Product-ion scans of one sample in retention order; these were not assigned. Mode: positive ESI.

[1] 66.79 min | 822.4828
mz_values: [184.0644, 495.5334, 521.5742, 522.9684, 523.6321, 548.4501, 549.6088, 577.5999, 605.6049, 633.7021, 681.8176, 786.8047, 804.9252, 805.8228]
intensity_values: [68, 72, 48, 17, 24, 16, 100, 42, 93, 28, 12, 13, 66, 18]

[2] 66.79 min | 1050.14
mz_values: [268.2992, 269.3026, 296.3305, 297.3339, 507.5679, 508.5733, 524.5751, 525.5786, 526.5818, 527.5856]
intensity_values: [3, 2, 3, 2, 2, 1, 49, 100, 54, 2]

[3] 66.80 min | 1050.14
mz_values: [524.7528, 525.6098, 526.5143]
intensity_values: [53, 100, 48]

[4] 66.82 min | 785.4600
mz_values: [184.1313, 342.0759, 390.4316, 391.4323, 392.4704, 407.4189, 408.4383, 409.4789, 410.4684, 411.4536, 749.8263, 766.7673, 767.8338, 768.5052]
intensity_values: [13, 17, 31, 48, 11, 33, 46, 100, 12, 12, 11, 17, 62, 45]

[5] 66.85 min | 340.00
mz_values: [91.0081, 104.0159, 105.0239, 121.0189, 124.0222, 130.9911, 168.9877, 196.9827, 216.9893, 218.9844, 230.0206, 263.0111, 276.0421, 340.0040]
intensity_values: [4, 4, 4, 4, 3, 57, 2, 12, 3, 8, 4, 3, 54, 100]

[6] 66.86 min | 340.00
mz_values: [104.0742, 131.1055, 169.2005, 197.0960, 219.0886, 230.1207, 262.9929, 276.0654, 283.2438, 293.9904, 298.2934, 304.3028, 322.2462, 323.4005]
intensity_values: [15, 6, 3, 4, 10, 3, 20, 100, 2, 2, 2, 4, 28, 8]

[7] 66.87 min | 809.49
mz_values: [184.0731, 363.2958, 419.2986, 475.2836, 524.6317, 667.7482, 668.7043, 697.7116, 749.5422, 752.8414, 753.6971, 790.8751, 791.8021, 792.5789]
intensity_values: [42, 12, 21, 19, 12, 32, 60, 14, 14, 33, 100, 52, 95, 39]

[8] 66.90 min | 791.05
mz_values: [121.0279, 164.8129, 184.0728, 185.0770, 186.0773, 194.9576, 203.9125, 265.2567, 403.1056, 472.5493, 520.5813, 605.5486, 649.6197, 775.2271]
intensity_values: [2, 2, 100, 13, 5, 2, 2, 2, 2, 2, 2, 36, 2, 2]

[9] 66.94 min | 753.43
mz_values: [340.0045, 361.3990, 364.2731, 365.4022, 379.3906, 390.4005, 392.3531, 393.3946, 695.8606, 696.6674, 697.6381, 734.8083, 735.8568, 736.6643]
intensity_values: [19, 34, 8, 4, 100, 5, 14, 8, 8, 48, 38, 17, 51, 28]

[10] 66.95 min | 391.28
mz_values: [71.0942, 113.1049, 123.1498, 149.0498, 166.9890, 233.2344, 260.2862, 261.1898, 279.1902, 289.1637, 373.4582, 374.2056]
intensity_values: [12, 33, 1, 100, 25, 1, 2, 13, 94, 2, 6, 1]

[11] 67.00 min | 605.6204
mz_values: [95.0850, 97.1007, 107.0851, 109.1008, 111.1164, 121.1009, 123.1165, 125.0957, 125.1321, 135.1165, 137.1320, 149.1320, 191.1789, 587.6048]
intensity_values: [54, 48, 24, 100, 36, 29, 59, 26, 21, 22, 29, 56, 17, 22]

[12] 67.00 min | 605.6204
mz_values: [149.1013, 151.0526, 191.1431, 193.1866, 265.2365, 321.1595, 529.6468, 531.5307, 547.6677, 549.4415, 569.6154, 587.5578, 588.5164, 605.6288]
intensity_values: [5, 5, 8, 3, 7, 4, 5, 4, 10, 4, 34, 100, 9, 84]

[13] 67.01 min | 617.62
mz_values: [95.0850, 97.1008, 109.1009, 111.1165, 113.0593, 123.1166, 137.0959, 137.1323, 151.1478, 155.1065, 165.1634, 169.1220, 599.6125, 617.6254]
intensity_values: [34, 25, 57, 24, 44, 56, 20, 51, 41, 32, 22, 20, 30, 100]

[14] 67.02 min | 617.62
mz_values: [281.2068, 309.2687, 323.2436, 351.2807, 365.3494, 379.3760, 393.3245, 407.3789, 421.4066, 435.3474, 449.4937, 477.4413, 561.5544, 599.6370]
intensity_values: [11, 11, 12, 12, 13, 11, 11, 13, 10, 11, 10, 10, 10, 100]

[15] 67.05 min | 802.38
mz_values: [184.0410, 489.4602, 517.5275, 617.6684, 647.7555, 661.0352, 661.7651, 727.9067, 741.8403, 742.8384, 765.8815, 766.9647, 783.8973, 784.8923]
intensity_values: [100, 7, 7, 12, 6, 7, 76, 6, 11, 8, 7, 5, 68, 60]

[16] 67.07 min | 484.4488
mz_values: [483.3395, 483.4385, 484.2359, 484.2686, 484.2986, 484.3330, 484.4492, 484.5605, 484.5887, 484.6524, 484.6869]
intensity_values: [1, 16, 1, 1, 1, 1, 100, 1, 1, 1, 1]

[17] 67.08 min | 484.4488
mz_values: [427.4387, 428.4296]
intensity_values: [100, 69]

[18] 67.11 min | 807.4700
mz_values: [95.0849, 97.1006, 109.1007, 135.1167, 184.0729, 185.0764, 186.0771, 340.0038, 371.0463, 372.0491, 373.0421, 415.4268, 433.4394, 695.4350]
intensity_values: [2, 2, 3, 2, 100, 24, 12, 37, 9, 4, 4, 3, 8, 2]

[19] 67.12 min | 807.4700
mz_values: [184.0410, 185.0116, 339.9424, 371.0404, 433.5022, 594.2258, 608.1932, 622.2211, 636.2992, 664.2717, 751.4865, 788.7881, 789.8561, 790.4727]
intensity_values: [28, 9, 23, 12, 17, 8, 8, 9, 10, 8, 13, 14, 33, 100]

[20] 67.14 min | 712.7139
mz_values: [411.3248, 412.3199, 413.3668, 495.4611, 522.5582, 523.5302, 551.5914, 611.6185, 629.6976, 656.5516, 685.8514, 694.5983, 695.6963, 712.7181]
intensity_values: [7, 12, 11, 7, 7, 13, 8, 9, 7, 59, 7, 35, 17, 100]

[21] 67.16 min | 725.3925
mz_values: [333.3842, 339.9915, 351.3336, 362.4155, 364.2411, 365.3454, 516.6525, 524.6078, 627.6666, 668.8323, 669.6279, 706.7609, 707.7463, 708.4547]
intensity_values: [29, 24, 100, 7, 29, 17, 11, 11, 7, 9, 46, 21, 69, 58]

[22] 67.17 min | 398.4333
mz_values: [114.1275, 142.1592, 240.2680, 254.2831, 282.3138, 296.3309, 310.3463, 311.3541, 312.3616, 328.3567, 338.3775, 354.4085, 356.3875, 398.4347]
intensity_values: [1, 1, 1, 1, 1, 2, 65, 7, 5, 51, 5, 3, 1, 100]

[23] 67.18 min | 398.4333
mz_values: [254.2684, 282.3291, 296.3452, 300.3739, 311.3392, 312.3192, 328.3805, 339.4090, 354.3878, 356.3727, 380.3580]
intensity_values: [2, 2, 3, 2, 100, 8, 91, 1, 6, 1, 5]

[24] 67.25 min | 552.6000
mz_values: [242.2474, 268.2993, 272.2944, 282.3151, 294.3148, 295.3183, 296.2945, 296.3305, 297.3340, 300.3254, 314.3047, 533.5840, 534.5981, 552.6039]
intensity_values: [1, 2, 3, 1, 2, 2, 2, 18, 3, 7, 4, 4, 6, 100]

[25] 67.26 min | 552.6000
mz_values: [272.2655, 296.3678, 300.3387, 314.3080, 496.3130, 533.6797, 534.6266, 535.5919, 552.6075]
intensity_values: [1, 3, 3, 9, 1, 3, 7, 5, 100]

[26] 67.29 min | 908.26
mz_values: [184.0376, 281.0202, 340.9433, 341.9901, 343.1078, 355.0573, 356.0636, 357.0601, 429.0850, 430.1186, 431.0836, 524.6503, 889.9879, 891.0920]
intensity_values: [17, 16, 25, 14, 20, 63, 31, 41, 93, 72, 100, 8, 9, 21]

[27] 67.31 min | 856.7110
mz_values: [184.0437, 497.2625, 592.5002, 599.5651, 600.6638, 671.7979, 673.9041, 715.7303, 796.8769, 797.9155, 820.9764, 837.9132, 838.8927, 839.7756]
intensity_values: [100, 1, 2, 5, 5, 2, 1, 29, 2, 1, 1, 8, 17, 2]

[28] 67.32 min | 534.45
mz_values: [224.2443, 266.2451, 280.3368, 294.3527, 308.3372, 350.4145, 476.5498, 490.5894, 498.5853, 504.5162, 506.5455, 515.6110, 516.5434, 517.4556]
intensity_values: [10, 65, 11, 13, 79, 13, 10, 20, 12, 86, 18, 18, 100, 36]

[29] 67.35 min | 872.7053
mz_values: [183.9622, 616.5063, 687.6153, 731.7581, 763.4329, 812.7810, 813.7191, 814.6976, 826.7461, 836.7595, 837.9113, 853.8865, 854.8440, 855.7888]
intensity_values: [100, 3, 96, 4, 5, 6, 6, 3, 4, 5, 3, 13, 35, 4]

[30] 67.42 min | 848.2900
mz_values: [147.0654, 149.0445, 184.0730, 185.0764, 207.0322, 221.0839, 222.0843, 223.0805, 225.0424, 226.0422, 239.0945, 281.0506, 295.1023, 299.0606]
intensity_values: [12, 29, 100, 14, 13, 57, 15, 11, 35, 9, 17, 22, 10, 14]

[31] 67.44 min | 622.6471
mz_values: [123.1164, 267.2673, 280.2989, 284.2940, 294.3143, 298.3095, 312.3251, 323.3300, 336.3613, 340.3574, 354.3723, 368.3876, 604.6375, 622.6476]
intensity_values: [2, 6, 4, 3, 3, 28, 10, 6, 2, 2, 13, 4, 52, 100]

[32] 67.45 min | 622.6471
mz_values: [167.1320, 267.3106, 298.3332, 312.3647, 323.3822, 354.4249, 368.4497, 548.7825, 569.6596, 586.8422, 587.6672, 588.3067, 604.7321, 605.6724]
intensity_values: [4, 6, 51, 13, 7, 33, 7, 3, 12, 6, 95, 4, 100, 40]

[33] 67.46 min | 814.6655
mz_values: [95.0850, 97.1007, 109.1008, 184.0730, 185.0767, 313.2732, 339.2885, 341.3040, 392.2914, 395.3512, 423.3821, 451.4133, 476.3853, 502.4005]
intensity_values: [7, 4, 6, 100, 9, 52, 45, 6, 6, 9, 39, 22, 8, 9]

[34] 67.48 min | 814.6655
mz_values: [184.0958, 339.3061, 364.2811, 392.3267, 420.3887, 423.4583, 451.4391, 474.4239, 476.4158, 502.4761, 629.6534, 673.6993, 795.9363, 796.8240]
intensity_values: [18, 14, 26, 55, 16, 20, 16, 10, 95, 100, 37, 12, 14, 56]

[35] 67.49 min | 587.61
mz_values: [137.1389, 149.1588, 151.1160, 167.2052, 177.1865, 191.2185, 499.6752, 529.6109, 530.6709, 531.6682, 543.7580, 551.6729, 569.6641, 570.6189]
intensity_values: [4, 5, 3, 9, 4, 15, 3, 8, 4, 4, 3, 10, 100, 6]

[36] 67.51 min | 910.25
mz_values: [184.0789, 355.0821, 356.1851, 357.0898, 358.1419, 429.0710, 430.1484, 431.1202, 432.1050, 433.1257, 852.9589, 875.1271, 892.0132, 893.0678]
intensity_values: [22, 25, 27, 43, 18, 41, 33, 71, 38, 43, 20, 26, 100, 72]

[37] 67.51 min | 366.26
mz_values: [106.0858, 109.1018, 152.8890, 173.1973, 197.0597, 205.9480]
intensity_values: [55, 52, 31, 33, 100, 33]

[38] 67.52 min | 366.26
mz_values: [255.2019, 296.2387, 306.3220, 309.1312, 310.3871, 311.1966, 320.3469, 321.6650, 324.3230, 331.3171, 338.3755, 339.3507, 348.4162, 349.3741]
intensity_values: [9, 20, 9, 28, 15, 32, 11, 12, 25, 27, 11, 15, 100, 78]

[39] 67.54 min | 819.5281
mz_values: [184.1555, 291.3609, 305.3371, 321.9982, 445.4694, 446.1045, 462.1576, 463.5248, 464.3325, 634.7549, 678.8578, 800.9953, 802.0344, 802.6634]
intensity_values: [3, 1, 1, 18, 59, 1, 1, 100, 1, 5, 2, 5, 12, 12]

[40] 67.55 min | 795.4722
mz_values: [184.0059, 339.9810, 403.3789, 420.3495, 421.4307, 493.4359, 653.6711, 654.5837, 738.7471, 739.6951, 759.8272, 776.7679, 777.8180, 778.5256]
intensity_values: [5, 15, 46, 3, 100, 3, 3, 8, 5, 10, 3, 10, 23, 18]

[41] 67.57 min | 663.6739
mz_values: [95.0851, 109.1010, 111.1160, 123.1166, 310.2135, 439.2015, 495.2640, 551.3270, 607.3902, 644.7195, 645.6725]
intensity_values: [2, 2, 2, 2, 1, 12, 100, 77, 25, 1, 3]

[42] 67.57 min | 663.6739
mz_values: [551.3253, 607.3686, 608.4187, 627.6849, 644.8160, 645.7166, 646.7493]
intensity_values: [15, 100, 2, 1, 1, 16, 5]

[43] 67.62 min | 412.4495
mz_values: [268.2991, 282.3149, 283.3226, 284.3305, 300.3253, 366.4086, 368.4245, 412.4504]
intensity_values: [2, 68, 10, 30, 100, 2, 3, 85]

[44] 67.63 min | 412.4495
mz_values: [282.3443, 283.3062, 284.3172, 300.3545, 366.4453, 368.4058]
intensity_values: [86, 53, 35, 100, 2, 7]

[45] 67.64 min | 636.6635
mz_values: [95.0849, 96.0884, 97.1006, 98.1039, 109.1008, 110.1040, 111.1164, 123.1164, 124.1196, 125.1320, 137.1320, 267.2675, 268.2718, 296.3019]
intensity_values: [100, 19, 59, 12, 80, 17, 28, 46, 11, 13, 23, 21, 15, 10]

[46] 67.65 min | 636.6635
mz_values: [267.2879, 268.2749, 281.2442, 295.3487, 296.3316, 323.3905, 340.3865, 370.4566, 576.7300, 580.6115, 590.7290, 601.7000, 618.7184, 619.6985]
intensity_values: [20, 13, 6, 13, 17, 5, 15, 6, 5, 6, 6, 14, 100, 24]

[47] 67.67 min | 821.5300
mz_values: [321.9640, 323.0559, 324.0991, 445.4512, 446.5175, 447.5229, 463.4774, 464.5444, 465.5046, 763.8344, 765.8105, 802.9137, 803.8716, 804.5778]
intensity_values: [20, 7, 10, 49, 28, 55, 100, 52, 94, 6, 6, 22, 55, 38]

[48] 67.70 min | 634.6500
mz_values: [137.0898, 165.2072, 193.2054, 249.2946, 267.2209, 277.2716, 295.2957, 351.3687, 366.3983, 578.5714, 598.7375, 606.7901, 616.6292, 617.5709]
intensity_values: [9, 7, 7, 8, 48, 15, 40, 6, 13, 18, 7, 14, 100, 37]

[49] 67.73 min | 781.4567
mz_values: [340.0045, 389.4268, 392.3159, 393.3359, 407.4211, 640.7029, 721.7398, 724.8575, 725.6820, 746.0468, 746.7764, 762.7369, 763.9150, 764.5464]
intensity_values: [19, 42, 2, 3, 100, 2, 2, 2, 13, 2, 4, 9, 33, 23]

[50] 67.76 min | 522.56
mz_values: [272.3346, 300.3665, 504.6004]
intensity_values: [40, 49, 100]

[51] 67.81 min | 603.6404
mz_values: [165.1418, 265.2499, 321.2965, 393.3919, 435.4190, 519.5536, 529.5530, 545.5610, 547.5486, 561.7106, 567.6344, 584.8904, 585.6145, 586.5768]
intensity_values: [8, 27, 8, 5, 6, 8, 8, 7, 5, 6, 8, 9, 100, 5]

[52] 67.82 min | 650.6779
mz_values: [295.2721, 323.3364, 324.3794, 351.3605, 356.3891, 366.4248, 380.3221, 566.6647, 590.5943, 604.6575, 618.6538, 632.7051, 633.6694, 650.6782]
intensity_values: [2, 2, 1, 1, 1, 1, 1, 2, 1, 1, 3, 12, 6, 100]

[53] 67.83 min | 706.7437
mz_values: [95.0850, 97.1006, 109.1008, 111.1163, 123.1167, 124.9991, 125.1321, 137.1321, 184.0730, 266.2827, 356.3901, 398.3980, 688.6923, 706.7462]
intensity_values: [3, 5, 5, 2, 5, 3, 3, 3, 100, 3, 2, 3, 4, 24]

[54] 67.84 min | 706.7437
mz_values: [184.1245, 580.5633, 632.7108, 646.7346, 648.7923, 650.5443, 660.7709, 661.7722, 670.7938, 671.6990, 674.7729, 687.8518, 688.7809, 689.7285]
intensity_values: [22, 4, 4, 6, 11, 4, 4, 5, 9, 5, 4, 5, 100, 62]

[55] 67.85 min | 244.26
mz_values: [71.0269, 86.0779, 160.0793, 169.1086, 184.1832, 185.1712, 186.1494, 195.1623, 199.0944, 202.0260, 203.1380, 215.1979, 227.2869, 244.2621]
intensity_values: [2, 1, 1, 1, 5, 2, 2, 1, 1, 2, 1, 2, 15, 100]

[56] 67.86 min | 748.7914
mz_values: [184.0611, 364.2927, 385.2646, 607.6841, 685.8269, 688.7920, 690.8047, 692.7014, 701.7106, 712.8104, 713.7948, 730.1748, 730.8322, 731.7662]
intensity_values: [31, 21, 9, 11, 6, 7, 8, 9, 22, 8, 21, 7, 73, 100]

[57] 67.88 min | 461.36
mz_values: [83.0548, 99.1004, 123.1493, 141.1226, 149.0652, 167.0441, 289.1642, 303.1544, 303.8307, 307.2357, 321.3152, 405.4644, 443.4473, 444.3880]
intensity_values: [11, 45, 3, 93, 12, 5, 95, 100, 2, 40, 35, 4, 42, 6]

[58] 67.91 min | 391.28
mz_values: [113.0757, 149.0280, 167.0514, 260.9962, 279.1135, 373.4463]
intensity_values: [33, 100, 21, 18, 93, 6]

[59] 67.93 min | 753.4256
mz_values: [340.0224, 361.3875, 364.3713, 379.3890, 392.3214, 393.3859, 640.6954, 641.6628, 695.6975, 696.6416, 697.6739, 734.7399, 735.8061, 736.4767]
intensity_values: [24, 36, 7, 82, 14, 6, 7, 6, 12, 100, 67, 20, 40, 32]

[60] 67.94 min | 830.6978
mz_values: [184.0502, 510.5275, 592.4543, 645.5947, 689.6457, 770.8608, 772.7632, 794.8439, 811.9464, 812.8183, 813.7327]
intensity_values: [100, 1, 2, 3, 17, 2, 1, 2, 3, 12, 2]

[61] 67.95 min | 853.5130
mz_values: [95.0850, 97.1004, 109.1017, 111.1160, 123.1165, 146.9813, 184.0730, 185.0772, 479.4799, 670.6009, 767.1221, 769.3803, 794.6074, 795.7899]
intensity_values: [5, 3, 3, 3, 6, 5, 100, 8, 11, 3, 3, 3, 6, 17]

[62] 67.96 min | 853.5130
mz_values: [184.1198, 475.4694, 479.5220, 480.3632, 580.6542, 793.7328, 794.7065, 795.8954, 807.9358, 818.0047, 825.9406, 834.7224, 836.0233, 836.6520]
intensity_values: [1, 2, 100, 2, 2, 6, 9, 16, 2, 2, 1, 6, 66, 74]

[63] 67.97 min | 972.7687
mz_values: [353.2246, 355.2690, 383.2013, 437.3541, 439.3587, 465.3004, 467.3447, 483.3834, 609.5117, 637.4952, 770.5392, 796.5474, 814.6717, 938.7220]
intensity_values: [12, 13, 19, 15, 37, 12, 100, 24, 22, 11, 11, 15, 20, 13]

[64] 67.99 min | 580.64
mz_values: [268.3063, 272.2867, 282.3342, 300.3361, 301.3353, 328.3899, 329.3952, 356.4326, 519.5887, 520.5906, 548.6050, 562.6771, 563.6429]
intensity_values: [13, 51, 7, 87, 13, 55, 9, 26, 13, 30, 30, 100, 52]

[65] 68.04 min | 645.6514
mz_values: [407.4734, 421.4300, 435.3613, 449.4434, 463.4609, 477.5054, 491.4888, 505.5099, 519.5226, 561.5594, 575.6118, 587.6588, 609.7621, 627.6994]
intensity_values: [6, 6, 8, 8, 7, 9, 8, 9, 9, 8, 7, 8, 10, 100]

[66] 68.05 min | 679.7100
mz_values: [352.3932, 353.3960, 366.3726, 367.3760, 660.7008, 661.7044, 662.7162, 679.7142]
intensity_values: [5, 1, 5, 1, 5, 2, 1, 100]

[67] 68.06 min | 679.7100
mz_values: [660.7699, 661.7742, 662.7686]
intensity_values: [74, 70, 100]

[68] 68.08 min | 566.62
mz_values: [153.1251, 267.2593, 272.2690, 282.3034, 286.3247, 298.3224, 300.3407, 310.3570, 326.3636, 328.3397, 356.3438, 547.6078, 548.6522, 549.5680]
intensity_values: [3, 10, 3, 39, 3, 8, 100, 4, 7, 6, 5, 4, 34, 82]

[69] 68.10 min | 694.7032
mz_values: [337.2974, 338.3504, 339.3424, 340.3490, 341.2852, 355.2682, 383.3606, 396.4326, 424.3653, 631.6485, 639.5372, 659.6889, 676.7031, 677.6941]
intensity_values: [14, 15, 9, 10, 8, 8, 8, 18, 17, 57, 14, 14, 100, 44]

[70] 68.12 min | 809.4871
mz_values: [184.0659, 305.3229, 321.3998, 333.3284, 339.9740, 347.3696, 417.4299, 433.9041, 435.4163, 436.1002, 753.6794, 790.6317, 791.8432, 792.5045]
intensity_values: [1, 2, 1, 2, 14, 2, 47, 2, 100, 2, 5, 3, 15, 13]

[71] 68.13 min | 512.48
mz_values: [300.3663]
intensity_values: [100]

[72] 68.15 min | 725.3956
mz_values: [333.3746, 340.0107, 351.3776, 361.2950, 362.2985, 364.2946, 365.2528, 451.5023, 667.7568, 668.7222, 669.5746, 706.7316, 707.7288, 708.4420]
intensity_values: [35, 28, 96, 13, 10, 34, 22, 12, 15, 15, 99, 35, 100, 65]

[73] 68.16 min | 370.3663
mz_values: [85.0756, 106.0658, 300.3098, 324.3672, 352.4132, 353.4262]
intensity_values: [9, 5, 21, 8, 100, 13]

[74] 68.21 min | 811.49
mz_values: [319.3442, 340.0429, 340.9638, 341.9786, 417.4552, 418.4767, 419.4947, 435.4886, 436.5294, 437.4933, 792.1164, 792.9395, 793.6631, 794.5532]
intensity_values: [3, 16, 7, 12, 51, 30, 40, 100, 77, 87, 5, 6, 29, 46]

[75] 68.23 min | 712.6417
mz_values: [439.4160, 440.0991, 467.4429, 468.1148, 495.4504, 496.1082, 523.5040, 694.7193]
intensity_values: [51, 1, 92, 2, 100, 2, 5, 2]

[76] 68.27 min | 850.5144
mz_values: [184.0668, 495.5193, 549.5175, 551.5781, 576.6443, 577.5798, 661.6428, 709.7410, 791.7104, 794.6608, 815.8221, 831.9186, 832.8248, 833.8100]
intensity_values: [22, 13, 20, 12, 21, 31, 20, 12, 12, 40, 31, 39, 100, 39]

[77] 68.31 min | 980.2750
mz_values: [147.0651, 149.0444, 207.0318, 221.0837, 225.0422, 239.0945, 281.0502, 285.0087, 299.0608, 341.0166, 355.0688, 359.0274, 415.0357, 429.0867]
intensity_values: [25, 73, 21, 96, 50, 29, 97, 24, 66, 100, 88, 76, 51, 25]

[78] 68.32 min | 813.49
mz_values: [95.0846, 109.1007, 123.1152, 124.9991, 157.0506, 181.1847, 184.0728, 185.0761, 187.9377, 207.9967, 397.9363, 445.4387, 498.8277, 796.6681]
intensity_values: [2, 3, 2, 4, 2, 2, 100, 3, 2, 2, 2, 2, 2, 2]

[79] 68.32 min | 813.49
mz_values: [184.0055, 342.0898, 418.4610, 419.4543, 435.5243, 436.4474, 437.4485, 438.4666, 474.4164, 628.7232, 755.7690, 794.9862, 795.8636, 796.6458]
intensity_values: [74, 13, 19, 25, 18, 41, 56, 20, 8, 13, 7, 54, 100, 31]

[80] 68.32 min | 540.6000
mz_values: [232.1693, 282.3152, 283.3186, 284.3217, 286.3100, 296.3308, 297.3342, 298.3378, 301.3292, 521.5844, 522.5880, 540.5973]
intensity_values: [8, 12, 15, 2, 2, 11, 15, 2, 2, 19, 6, 100]

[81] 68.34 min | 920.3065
mz_values: [147.0653, 149.0445, 167.0551, 184.0730, 207.0320, 209.0112, 221.0839, 225.0425, 239.0945, 281.0504, 295.1023, 299.0611, 355.0692, 369.1206]
intensity_values: [14, 41, 5, 16, 24, 5, 100, 61, 31, 42, 21, 28, 12, 7]

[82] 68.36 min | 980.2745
mz_values: [147.0650, 149.0445, 221.0837, 225.0422, 281.0503, 282.0508, 299.0609, 341.0170, 342.0178, 343.0145, 355.0688, 356.0697, 359.0274, 415.0351]
intensity_values: [27, 79, 100, 53, 85, 28, 64, 69, 26, 27, 58, 31, 47, 27]

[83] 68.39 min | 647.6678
mz_values: [95.0851, 97.1007, 107.0852, 109.1008, 111.1164, 121.1008, 123.1165, 125.0959, 137.1323, 149.1321, 151.1477, 191.1792, 629.6563, 647.6721]
intensity_values: [39, 38, 20, 100, 31, 20, 59, 26, 29, 48, 33, 18, 18, 62]

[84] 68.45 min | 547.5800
mz_values: [123.0944, 151.1398, 165.1748, 193.1991, 379.4333, 393.4054, 407.3994, 421.3862, 435.5065, 463.4957, 473.4517, 474.5070, 529.5824, 530.5644]
intensity_values: [12, 18, 8, 12, 12, 12, 9, 15, 13, 11, 10, 39, 100, 36]

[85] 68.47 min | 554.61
mz_values: [296.3308, 297.3341, 298.3373, 300.3255, 301.3288, 535.6000, 536.6038, 554.6133]
intensity_values: [26, 35, 5, 3, 4, 19, 6, 100]

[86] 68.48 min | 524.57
mz_values: [268.3260, 356.4414, 507.6147, 524.5765]
intensity_values: [1, 1, 2, 100]

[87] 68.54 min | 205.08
mz_values: [100.9140, 135.0794, 135.1165, 150.1133]
intensity_values: [67, 84, 100, 69]

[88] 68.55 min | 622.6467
mz_values: [95.0850, 97.1007, 109.1007, 123.1166, 267.2674, 282.3151, 295.2991, 300.3252, 323.3300, 338.3764, 356.3875, 593.6407, 594.6462, 604.6357]
intensity_values: [2, 2, 2, 2, 100, 3, 5, 5, 83, 3, 6, 4, 2, 8]

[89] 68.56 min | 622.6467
mz_values: [267.2562, 295.2943, 300.3015, 323.3245, 338.3862, 356.3900, 586.7169, 587.6259, 590.6965, 593.6705, 594.7612, 603.6640, 604.6616, 605.6461]
intensity_values: [88, 6, 15, 100, 3, 21, 3, 5, 2, 7, 4, 5, 41, 10]

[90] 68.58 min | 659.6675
mz_values: [95.0849, 97.1006, 109.1007, 111.1164, 113.0593, 121.1007, 123.1164, 137.0957, 137.1321, 151.1112, 151.1477, 155.1063, 641.6586, 659.6743]
intensity_values: [72, 40, 100, 35, 69, 25, 100, 36, 76, 23, 62, 40, 23, 90]

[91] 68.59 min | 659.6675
mz_values: [267.2113, 323.2761, 337.4200, 351.3123, 365.3106, 379.3247, 393.3956, 407.3729, 421.4335, 435.4760, 449.4668, 491.5090, 623.7392, 641.7046]
intensity_values: [7, 10, 7, 9, 9, 8, 9, 8, 7, 7, 7, 7, 9, 100]

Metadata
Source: Homo sapiens
Mass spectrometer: LTQ Orbitrap Velos
Study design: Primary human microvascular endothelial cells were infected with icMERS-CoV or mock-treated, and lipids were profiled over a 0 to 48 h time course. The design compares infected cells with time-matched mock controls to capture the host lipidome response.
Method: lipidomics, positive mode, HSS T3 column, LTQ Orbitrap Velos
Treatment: mock infection
Time: 12 h
Material: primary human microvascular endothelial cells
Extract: MPLEx chloroform phase (lipids)
Study: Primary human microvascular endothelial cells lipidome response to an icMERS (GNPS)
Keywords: omics, lipidomics, MERS-CoV
Accession: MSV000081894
